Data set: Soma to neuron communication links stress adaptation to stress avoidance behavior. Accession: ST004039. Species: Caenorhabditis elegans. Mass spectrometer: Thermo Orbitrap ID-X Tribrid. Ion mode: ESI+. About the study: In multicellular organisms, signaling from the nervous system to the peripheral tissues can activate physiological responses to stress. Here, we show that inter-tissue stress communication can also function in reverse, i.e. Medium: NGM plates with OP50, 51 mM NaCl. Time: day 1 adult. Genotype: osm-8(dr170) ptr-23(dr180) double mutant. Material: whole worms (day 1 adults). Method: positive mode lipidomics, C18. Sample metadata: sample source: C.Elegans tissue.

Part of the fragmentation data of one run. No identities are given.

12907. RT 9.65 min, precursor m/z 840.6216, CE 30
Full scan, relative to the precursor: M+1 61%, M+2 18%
184.073  100
189.577  11
122.490  10
150.135  9
119.780  9

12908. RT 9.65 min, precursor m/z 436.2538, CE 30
149.023  100
100.908  47
71.085  46
370.130  43

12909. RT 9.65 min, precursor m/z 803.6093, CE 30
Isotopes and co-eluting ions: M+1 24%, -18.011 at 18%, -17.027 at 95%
621.485  100
146.982  97
184.073  60
599.502  29
745.472  29
86.096  26
185.077  6
465.238  6
95.086  4
620.475  4

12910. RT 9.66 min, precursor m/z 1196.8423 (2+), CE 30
184.073  100
804.553  20
621.488  13
1072.719  13
560.002  12
1676.237  11

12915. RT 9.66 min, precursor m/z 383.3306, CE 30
383.331  100
74.520  32
59.627  32
190.519  27
181.598  26
113.009  26
193.149  26
82.587  25

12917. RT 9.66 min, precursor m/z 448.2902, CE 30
72.830  100
88.112  88
102.489  84

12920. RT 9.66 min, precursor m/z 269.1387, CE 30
144.113  100
207.824  99
56.899  99
173.912  93

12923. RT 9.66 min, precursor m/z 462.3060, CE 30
100.872  100
135.566  95
51.650  93
104.505  84

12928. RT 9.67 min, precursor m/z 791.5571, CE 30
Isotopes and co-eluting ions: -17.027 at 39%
184.073  100
146.982  38
608.473  20
86.096  17
502.330  15
90.972  14
159.020  13
315.988  13
250.795  13

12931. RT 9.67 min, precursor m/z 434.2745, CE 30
116.213  100
110.591  75

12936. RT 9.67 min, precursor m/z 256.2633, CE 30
256.263  100
57.803  19
118.879  19
103.372  18
240.253  18

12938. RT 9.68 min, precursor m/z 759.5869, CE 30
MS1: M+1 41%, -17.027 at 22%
570.547  100
184.073  26
185.077  8
571.550  7
186.078  6
95.085  5
225.221  4
272.298  4
346.334  3
109.101  3
